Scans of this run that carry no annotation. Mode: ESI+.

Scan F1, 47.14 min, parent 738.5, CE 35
MZ:
597.4
Int.:
100

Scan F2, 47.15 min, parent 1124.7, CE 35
MZ:
864.5 994.5 995.5 1037.6 1038.6 1065.5 1066.5 1067.6 1096.6 1105.6 1106.6
Int.:
3 6 8 4 6 57 100 7 3 13 27

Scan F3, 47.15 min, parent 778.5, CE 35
MZ:
285.3 291.7 402.5 500.4 518.3 574.4 625.6 665.0 704.3 727.5 735.4 741.5 748.8 760.3
Int.:
24 27 25 100 39 24 22 36 21 28 39 27 47 32

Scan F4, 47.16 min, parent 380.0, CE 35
MZ:
310.2 311.2 312.0
Int.:
14 56 100

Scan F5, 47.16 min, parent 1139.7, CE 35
MZ:
1010.5 1053.5 1081.5 1082.5 1121.5 1122.6
Int.:
4 5 100 10 36 4

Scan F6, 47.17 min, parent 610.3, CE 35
MZ:
174.1 195.1 236.2 365.2 366.3 368.3 397.2 398.3 436.1 437.2 448.2 449.3 577.2 578.3
Int.:
4 15 8 11 4 12 90 26 13 3 100 27 23 10

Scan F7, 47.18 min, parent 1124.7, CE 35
MZ:
864.5 995.6 1038.6 1065.7 1066.6 1067.6 1096.6 1105.6 1106.6
Int.:
3 8 7 31 100 7 3 5 26

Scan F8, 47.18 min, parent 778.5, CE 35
MZ:
314.3 339.5 353.5 398.2 483.4 486.0 500.3 518.4 531.3 595.7 666.6 720.5 734.3 742.4
Int.:
8 9 8 8 10 9 63 100 10 12 29 12 31 8

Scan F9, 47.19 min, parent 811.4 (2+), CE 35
MZ:
666.0 680.1 680.9 722.7 736.2 737.0 788.1 793.1 1065.4 1066.5 1164.5 1165.5 1221.5 1222.5
Int.:
29 100 15 35 82 90 27 13 13 12 29 20 14 11

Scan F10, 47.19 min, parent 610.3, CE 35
MZ:
174.2 195.1 236.1 365.2 366.3 368.2 397.2 398.2 436.1 437.2 448.2 449.2 577.2 578.3
Int.:
4 19 10 14 5 10 100 22 14 3 100 22 24 10

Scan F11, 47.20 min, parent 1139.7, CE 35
MZ:
1010.5 1053.5 1081.5 1082.6 1121.5 1122.5
Int.:
5 5 100 7 37 3

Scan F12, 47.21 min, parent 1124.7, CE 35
MZ:
863.3 864.4 994.5 995.6 1037.6 1038.6 1065.5 1066.5 1067.5 1096.6 1105.6 1106.6
Int.:
4 4 7 8 3 6 79 100 7 3 16 28

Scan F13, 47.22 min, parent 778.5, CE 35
MZ:
273.5 407.3 417.1 478.2 500.3 514.3 518.2 551.4 595.3 658.2 659.4 666.4 674.4 760.4
Int.:
17 9 20 11 100 18 74 10 14 18 13 15 14 17

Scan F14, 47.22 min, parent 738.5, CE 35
MZ:
597.4
Int.:
100

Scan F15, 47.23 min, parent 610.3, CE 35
MZ:
174.1 195.2 236.2 365.2 366.3 368.1 369.2 397.2 398.3 436.1 448.2 449.2 577.2 578.2
Int.:
3 18 10 16 5 13 4 98 28 14 100 28 23 10

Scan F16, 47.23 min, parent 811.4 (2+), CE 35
MZ:
666.2 680.1 681.0 722.3 723.1 728.0 736.6 737.5 788.1 1066.4 1164.5 1165.4 1221.4 1222.4
Int.:
21 71 12 9 16 9 100 18 16 9 18 20 10 12

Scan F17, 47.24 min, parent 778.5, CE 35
MZ:
346.0 357.3 370.0 449.3 500.4 518.2 615.4 625.4 647.3 679.5 700.6 727.6 732.3 749.6
Int.:
7 13 7 10 100 57 25 15 11 7 7 15 9 8

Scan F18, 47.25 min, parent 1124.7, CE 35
MZ:
994.8 995.6 1038.5 1065.6 1066.6 1067.5 1105.6 1106.6
Int.:
5 8 6 44 100 6 9 27

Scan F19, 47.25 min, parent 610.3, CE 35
MZ:
174.1 195.1 236.2 365.2 366.2 368.1 369.3 397.2 398.2 436.1 448.2 449.2 577.2 578.3
Int.:
4 18 8 11 5 11 3 93 24 13 100 26 20 8

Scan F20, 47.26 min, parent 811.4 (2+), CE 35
MZ:
666.1 680.0 680.9 722.4 723.0 736.2 736.9 788.1 793.6 1065.4 1164.5 1165.4 1221.5 1222.5
Int.:
36 98 19 20 12 77 100 21 10 13 24 22 14 12

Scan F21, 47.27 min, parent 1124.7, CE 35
MZ:
864.4 994.5 995.5 1038.6 1065.6 1066.6 1067.7 1096.6 1105.6 1106.6
Int.:
4 3 8 5 33 100 6 4 6 26

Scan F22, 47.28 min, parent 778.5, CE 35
MZ:
357.3 417.4 500.2 518.3 548.0 553.8 589.5 595.5 616.3 665.8 679.7 749.1 756.4 759.0
Int.:
17 13 83 100 26 24 25 20 13 17 10 18 14 15

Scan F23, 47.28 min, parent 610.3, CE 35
MZ:
174.2 195.1 236.3 365.2 366.3 368.3 397.2 398.3 436.1 448.2 449.3 577.2 578.3 592.2
Int.:
4 16 9 15 5 12 100 22 14 95 26 25 9 3

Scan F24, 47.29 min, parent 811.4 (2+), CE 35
MZ:
665.8 666.5 680.1 681.0 722.6 736.6 737.4 788.1 793.2 1065.4 1164.4 1165.4 1221.5 1222.5
Int.:
13 14 76 13 17 100 21 16 9 9 19 18 10 9

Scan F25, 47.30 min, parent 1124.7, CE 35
MZ:
863.4 864.5 994.5 995.5 1037.5 1038.5 1065.6 1066.6 1067.6 1096.6 1105.5 1106.6
Int.:
3 3 7 9 4 7 83 100 6 4 19 28

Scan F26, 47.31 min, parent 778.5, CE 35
MZ:
357.3 500.4 518.3 533.3 536.5 595.2 610.5 620.4 635.8 682.0 719.5 732.7 741.3 760.2
Int.:
10 100 29 12 6 49 7 5 9 40 12 6 4 15

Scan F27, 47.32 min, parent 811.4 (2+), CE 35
MZ:
666.1 680.1 681.0 722.6 736.6 737.4 788.1 793.4 1065.3 1066.3 1164.4 1165.4 1221.4 1222.5
Int.:
19 69 12 15 100 23 18 8 9 8 18 15 10 11

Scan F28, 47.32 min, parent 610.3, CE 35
MZ:
174.1 195.1 224.1 236.2 365.2 366.2 368.2 397.2 398.2 436.1 448.2 449.2 577.2 578.2
Int.:
3 20 3 9 14 5 10 96 19 13 100 21 20 7

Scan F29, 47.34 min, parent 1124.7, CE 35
MZ:
863.5 864.5 994.5 995.6 1037.6 1038.5 1065.6 1066.6 1067.6 1095.5 1096.6 1105.6 1106.6
Int.:
4 4 10 9 6 6 96 100 5 4 4 23 27

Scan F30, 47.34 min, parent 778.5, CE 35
MZ:
223.1 241.3 311.6 337.5 473.4 500.3 518.4 535.4 567.4 670.3 703.2 734.2 760.5 761.2
Int.:
11 13 8 7 7 100 47 11 11 11 9 16 11 10

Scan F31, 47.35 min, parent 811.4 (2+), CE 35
MZ:
665.8 666.5 680.0 680.9 722.6 736.3 737.0 787.8 788.5 1065.4 1164.5 1165.5 1221.5 1222.5
Int.:
18 17 100 16 25 74 82 12 14 13 26 19 15 11

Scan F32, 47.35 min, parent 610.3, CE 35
MZ:
174.1 195.1 224.2 236.1 365.2 366.2 368.1 397.2 398.2 436.0 448.2 449.2 577.2 578.2
Int.:
4 19 3 10 13 5 11 100 28 14 98 24 23 9

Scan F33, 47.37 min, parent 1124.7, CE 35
MZ:
994.6 995.6 1038.5 1065.7 1066.6 1067.6 1096.6 1105.6 1106.6
Int.:
4 8 6 40 100 8 3 7 28

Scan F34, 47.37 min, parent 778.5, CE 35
MZ:
305.1 379.9 441.5 487.6 500.2 518.3 527.4 585.5 594.9 632.2 650.4 714.6 754.6 760.3
Int.:
16 11 8 9 100 80 18 28 12 12 17 14 45 12

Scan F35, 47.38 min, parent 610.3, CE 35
MZ:
174.2 195.2 236.2 365.2 366.3 368.2 397.2 398.3 434.2 436.1 448.2 449.2 577.2 578.2
Int.:
5 16 10 14 6 10 100 26 4 11 96 25 23 10

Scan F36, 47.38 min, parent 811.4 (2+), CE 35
MZ:
665.8 666.5 680.1 681.0 722.6 736.2 736.9 788.1 793.1 1065.4 1164.5 1165.5 1221.4 1222.5
Int.:
16 20 94 17 20 66 100 21 10 11 24 22 12 14

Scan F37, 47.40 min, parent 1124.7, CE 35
MZ:
863.5 864.5 994.6 995.5 1037.5 1038.5 1065.6 1066.6 1067.6 1095.5 1096.5 1105.6 1106.6
Int.:
4 4 9 9 5 5 90 100 7 3 4 22 28

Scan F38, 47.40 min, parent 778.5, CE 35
MZ:
279.2 307.1 440.5 473.2 500.1 518.5 520.4 595.1 599.5 663.3 719.6 734.4 759.6 760.4
Int.:
12 16 7 7 100 43 6 9 7 7 16 12 19 8

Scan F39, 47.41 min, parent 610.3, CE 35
MZ:
195.2 236.2 365.2 366.3 368.1 397.2 398.2 436.1 437.1 448.2 449.2 577.2 578.2 592.3
Int.:
19 11 14 5 12 99 28 15 4 100 24 21 8 4

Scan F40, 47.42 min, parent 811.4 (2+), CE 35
MZ:
665.8 666.5 680.1 681.0 722.6 736.3 736.9 788.3 1065.4 1066.4 1164.5 1165.5 1221.4 1222.5
Int.:
12 28 87 18 26 52 100 14 11 11 23 21 14 13

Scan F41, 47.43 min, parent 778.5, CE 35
MZ:
335.5 348.9 403.9 500.4 518.2 566.6 585.5 597.7 703.2 719.4 731.1 739.4 759.4 760.4
Int.:
14 14 8 71 100 8 45 10 24 18 28 14 26 23

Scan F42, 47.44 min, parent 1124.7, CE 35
MZ:
863.5 864.5 994.5 995.6 1037.5 1038.6 1065.0 1065.7 1066.6 1067.7 1096.5 1105.6 1106.6
Int.:
3 4 5 10 3 7 4 58 100 5 4 12 26

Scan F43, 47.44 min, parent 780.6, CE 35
MZ:
225.2 296.5 464.3 500.5 501.4 502.2 518.6 541.5 587.2 597.6 618.8 682.4 697.4 763.0
Int.:
19 18 36 100 34 44 24 14 23 20 33 55 45 63

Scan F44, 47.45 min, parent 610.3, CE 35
MZ:
195.1 224.2 236.2 365.2 366.3 368.2 397.2 398.2 436.2 448.2 449.2 577.2 578.2 592.2
Int.:
17 3 9 13 5 12 89 26 12 100 25 23 8 4

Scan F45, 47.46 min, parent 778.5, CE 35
MZ:
295.2 412.0 500.3 518.2 553.6 567.5 575.4 585.5 590.6 631.6 634.4 735.2 759.7 761.6
Int.:
8 13 100 34 5 9 9 16 6 11 6 16 13 6

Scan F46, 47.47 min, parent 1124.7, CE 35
MZ:
864.5 994.7 995.6 1038.6 1065.5 1066.6 1067.5 1105.7 1106.6
Int.:
3 4 7 5 41 100 7 10 21

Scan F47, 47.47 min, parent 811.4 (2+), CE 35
MZ:
666.1 680.0 680.9 722.6 736.5 737.5 788.5 793.0 1065.4 1066.4 1164.4 1165.4 1221.4 1222.5
Int.:
23 67 11 18 100 15 10 9 9 7 23 14 10 9

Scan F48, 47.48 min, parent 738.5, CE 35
MZ:
597.4
Int.:
100

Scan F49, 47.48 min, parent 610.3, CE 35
MZ:
195.1 236.1 365.2 366.2 368.1 369.2 397.3 398.3 434.2 436.1 448.2 449.2 577.2 578.3
Int.:
17 9 14 4 10 3 100 22 3 13 97 23 23 9

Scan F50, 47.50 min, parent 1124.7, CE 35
MZ:
863.4 864.6 994.6 995.6 1037.5 1038.6 1065.5 1066.5 1067.5 1095.6 1096.7 1105.6 1106.6
Int.:
4 3 7 9 5 6 82 100 4 3 4 19 26

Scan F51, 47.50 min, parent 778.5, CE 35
MZ:
309.4 335.3 349.5 500.4 518.3 524.3 548.6 555.2 567.3 579.8 680.1 686.3 742.6 759.5
Int.:
12 12 11 100 58 14 9 10 19 17 9 14 11 11

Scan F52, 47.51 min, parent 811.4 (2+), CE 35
MZ:
665.8 666.5 680.0 681.0 722.6 736.5 737.4 787.7 788.4 1065.3 1164.5 1165.5 1221.4 1222.5
Int.:
11 13 65 12 17 100 18 11 8 7 18 15 10 9

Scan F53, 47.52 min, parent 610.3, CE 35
MZ:
174.2 195.2 236.1 365.2 366.2 368.1 397.2 398.2 436.2 448.2 449.2 577.3 578.3 592.2
Int.:
4 18 9 14 5 12 100 26 11 99 26 22 10 4

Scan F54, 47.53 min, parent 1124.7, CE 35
MZ:
864.4 994.5 995.5 1038.6 1065.6 1066.5 1067.6 1105.5 1106.6
Int.:
3 5 8 7 48 100 5 11 26

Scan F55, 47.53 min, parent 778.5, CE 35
MZ:
220.9 245.0 336.9 357.3 359.5 500.3 518.4 567.4 585.4 615.2 646.6 647.4 760.1 761.4
Int.:
13 8 8 12 11 100 75 8 24 12 35 11 20 12

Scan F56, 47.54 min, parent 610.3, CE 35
MZ:
195.1 224.2 236.2 336.2 365.3 366.3 368.1 397.2 398.2 436.2 448.2 449.2 577.2 578.3
Int.:
20 4 10 3 14 5 12 100 27 12 99 21 24 8

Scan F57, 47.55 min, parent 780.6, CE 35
MZ:
336.1 500.0 501.2 502.2 506.3 518.0 519.4 520.3 586.4 597.5 620.4 655.5 697.3 762.4
Int.:
24 18 27 31 13 39 18 13 17 16 11 18 100 16

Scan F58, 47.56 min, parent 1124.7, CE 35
MZ:
864.4 994.7 995.6 1038.6 1065.8 1066.6 1067.6 1096.6 1106.6
Int.:
4 5 9 7 25 100 11 4 35

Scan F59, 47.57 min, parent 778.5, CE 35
MZ:
240.0 307.2 335.2 449.3 479.2 500.2 518.2 567.3 585.5 613.4 661.3 719.4 760.0 760.9
Int.:
11 23 21 10 10 100 88 77 56 18 7 13 10 11

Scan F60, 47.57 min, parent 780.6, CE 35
MZ:
426.4 500.3 506.3 511.5 518.9 520.5 568.4 569.3 605.2 639.4 668.4 682.7 697.4 763.2
Int.:
23 55 21 13 51 32 21 28 15 18 17 24 100 25

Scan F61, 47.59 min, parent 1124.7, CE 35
MZ:
864.5 994.7 995.6 1038.6 1065.5 1066.5 1067.5 1096.6 1105.6 1106.6
Int.:
3 5 7 6 50 100 8 3 11 25

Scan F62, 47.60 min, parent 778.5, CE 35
MZ:
305.1 369.4 409.3 457.4 491.3 500.3 518.2 583.2 585.2 595.6 699.1 719.1 720.0 759.7
Int.:
14 12 14 13 12 100 54 10 54 20 10 24 15 28

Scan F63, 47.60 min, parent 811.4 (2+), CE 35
MZ:
666.0 679.8 680.5 722.6 736.5 737.5 787.8 788.5 793.1 1065.4 1164.5 1165.5 1221.5 1222.5
Int.:
24 39 43 19 100 17 10 13 9 9 19 15 11 8

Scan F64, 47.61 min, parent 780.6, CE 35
MZ:
336.2 357.2 500.4 501.5 502.3 519.4 520.3 566.3 586.7 597.4 645.4 697.4 737.0 744.6
Int.:
21 26 57 77 100 21 31 30 32 25 20 81 23 28

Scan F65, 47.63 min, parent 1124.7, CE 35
MZ:
864.4 994.5 995.5 1038.5 1065.5 1066.6 1067.5 1096.6 1105.6 1106.6
Int.:
3 6 9 7 63 100 7 3 15 27

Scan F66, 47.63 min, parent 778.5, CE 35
MZ:
262.1 307.1 335.4 475.3 479.5 493.6 500.4 518.3 547.8 567.5 585.5 587.7 647.2 666.5
Int.:
11 12 32 11 8 13 96 67 18 9 100 9 14 7

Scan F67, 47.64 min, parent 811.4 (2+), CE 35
MZ:
665.8 666.5 680.1 681.0 722.6 727.9 736.6 737.4 788.2 793.5 1164.4 1165.5 1221.4 1222.5
Int.:
13 19 72 15 17 9 100 26 16 9 18 20 9 10

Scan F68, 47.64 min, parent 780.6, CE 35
MZ:
309.2 336.9 500.3 502.3 518.2 519.9 523.0 586.3 597.2 680.3 681.4 697.3 763.0 763.7
Int.:
21 52 77 100 50 47 21 52 25 23 36 92 22 30

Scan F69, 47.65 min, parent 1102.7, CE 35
MZ:
339.2 485.2 486.3 487.2 607.2 608.4 647.2 648.2 665.2 666.3 892.4 989.3 1044.4 1084.6
Int.:
9 17 22 9 8 10 26 27 68 100 9 10 23 44

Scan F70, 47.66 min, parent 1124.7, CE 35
MZ:
864.4 994.6 995.6 1038.5 1065.7 1066.5 1067.5 1096.6 1105.8 1106.6
Int.:
3 4 8 6 43 100 8 3 10 25

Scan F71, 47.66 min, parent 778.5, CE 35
MZ:
305.4 307.5 309.3 335.4 433.7 457.2 493.2 500.4 518.1 567.5 585.5 755.9 759.2 759.9
Int.:
16 11 20 32 10 10 10 45 29 38 100 10 15 15

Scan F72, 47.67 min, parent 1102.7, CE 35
MZ:
339.2 485.3 486.3 607.2 608.3 647.2 648.4 665.2 666.3 892.3 1043.3 1044.3 1083.7 1084.5
Int.:
7 19 16 6 6 20 30 64 100 12 6 24 9 34

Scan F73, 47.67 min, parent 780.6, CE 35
MZ:
500.4 502.3 518.4 520.4 568.2 585.5 587.5 618.3 639.4 663.2 680.4 682.4 697.5 762.3
Int.:
100 75 35 39 25 27 40 27 16 16 31 39 74 25

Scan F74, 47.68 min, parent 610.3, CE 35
MZ:
195.1 236.1 365.2 366.2 368.2 397.2 398.3 434.1 436.2 448.2 449.2 577.2 578.2
Int.:
16 10 11 5 9 93 22 4 11 100 23 21 8

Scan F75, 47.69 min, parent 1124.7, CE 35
MZ:
994.5 995.5 1038.6 1065.5 1066.6 1067.7 1096.6 1105.6 1106.6
Int.:
5 7 6 61 100 7 4 14 25

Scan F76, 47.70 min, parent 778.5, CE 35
MZ:
243.2 307.1 327.3 335.3 363.5 381.5 435.3 493.5 499.6 500.4 518.1 567.1 585.5 595.3
Int.:
7 9 12 17 4 4 8 26 15 44 18 7 100 14

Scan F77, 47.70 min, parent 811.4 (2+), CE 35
MZ:
666.1 680.0 680.9 722.6 736.3 737.0 788.1 793.2 1065.4 1066.5 1164.5 1165.4 1221.5 1222.5
Int.:
31 83 18 24 62 100 24 10 13 8 28 21 14 13

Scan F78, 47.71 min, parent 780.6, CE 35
MZ:
284.6 311.5 326.4 337.2 495.4 500.4 502.3 512.0 518.5 519.7 520.3 521.4 569.6 697.3
Int.:
18 29 19 23 24 65 100 18 33 22 35 24 18 39

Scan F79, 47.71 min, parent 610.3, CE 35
MZ:
174.1 195.1 236.2 365.2 366.2 368.1 397.2 398.2 436.2 437.3 448.1 449.1 577.2 578.2
Int.:
3 16 10 13 5 12 97 25 12 3 100 22 22 9

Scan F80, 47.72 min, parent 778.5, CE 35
MZ:
307.3 335.4 336.7 383.4 385.3 475.5 477.1 493.4 500.3 518.3 567.3 585.4 759.5 760.7
Int.:
20 40 13 18 15 18 10 11 73 28 28 100 14 18

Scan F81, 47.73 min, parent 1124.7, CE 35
MZ:
863.4 864.5 994.5 995.5 1037.6 1038.5 1065.5 1066.6 1067.6 1096.6 1105.6 1106.6
Int.:
3 3 7 8 4 6 69 100 4 4 15 25

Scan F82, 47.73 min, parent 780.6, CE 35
MZ:
307.2 338.4 445.4 465.3 500.4 501.7 502.5 518.4 520.2 586.4 587.5 697.5 761.9 762.6
Int.:
14 12 29 12 100 21 74 22 19 44 16 13 17 11

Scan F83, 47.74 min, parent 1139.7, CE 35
MZ:
1010.5 1053.5 1081.5 1082.5 1121.5 1122.6
Int.:
4 6 100 10 37 5

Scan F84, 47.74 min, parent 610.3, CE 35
MZ:
195.2 236.1 365.2 366.3 368.2 397.2 398.2 434.2 436.1 448.2 449.2 577.2 578.3 592.2
Int.:
17 9 13 5 9 90 25 3 14 100 23 23 8 3

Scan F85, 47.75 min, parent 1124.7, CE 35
MZ:
863.5 864.5 994.5 995.6 1037.6 1038.6 1065.6 1066.6 1067.6 1095.6 1096.7 1105.6 1106.6
Int.:
3 4 8 9 4 7 80 100 4 3 4 18 26

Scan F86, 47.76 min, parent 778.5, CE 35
MZ:
307.1 309.4 315.5 317.4 325.1 335.2 367.3 447.5 475.3 500.5 518.3 567.4 585.5 595.4
Int.:
13 19 7 9 11 15 12 10 9 60 25 21 100 8

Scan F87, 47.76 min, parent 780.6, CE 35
MZ:
307.5 335.3 469.2 500.3 501.6 502.5 518.4 520.4 548.7 568.4 585.8 586.5 587.4 697.5
Int.:
44 47 42 37 51 88 51 73 52 86 54 100 76 92

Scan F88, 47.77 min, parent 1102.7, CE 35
MZ:
339.1 485.3 486.2 504.2 505.3 608.3 647.1 648.3 665.2 666.2 892.4 1044.3 1083.7 1084.5
Int.:
13 25 19 10 7 8 28 29 90 100 13 15 10 55

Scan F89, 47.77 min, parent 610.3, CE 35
MZ:
174.1 195.1 236.2 365.1 366.2 368.2 397.2 398.2 436.1 448.2 449.2 577.2 578.2 592.1
Int.:
4 19 10 13 5 9 98 25 14 100 26 22 10 3

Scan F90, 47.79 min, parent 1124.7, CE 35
MZ:
863.5 864.4 994.5 995.6 1037.7 1038.6 1065.5 1066.5 1067.6 1096.6 1105.5 1106.6
Int.:
4 4 7 7 6 5 83 100 4 4 18 26

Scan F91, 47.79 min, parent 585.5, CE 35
MZ:
185.2 337.3 395.3 423.4 461.4 473.3 475.4 487.4 493.4 501.4 511.4 515.3 549.3 567.5
Int.:
7 7 7 7 10 7 23 8 62 9 26 7 8 100

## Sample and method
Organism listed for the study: Spinacia oleracea
Instrument: LTQ-FT (Thermo Fisher Scientific)
Sample: tissue: leaf; organism: Spinacia oleracea; cultivar: Kurohaminstarland; treatment: UV cut film
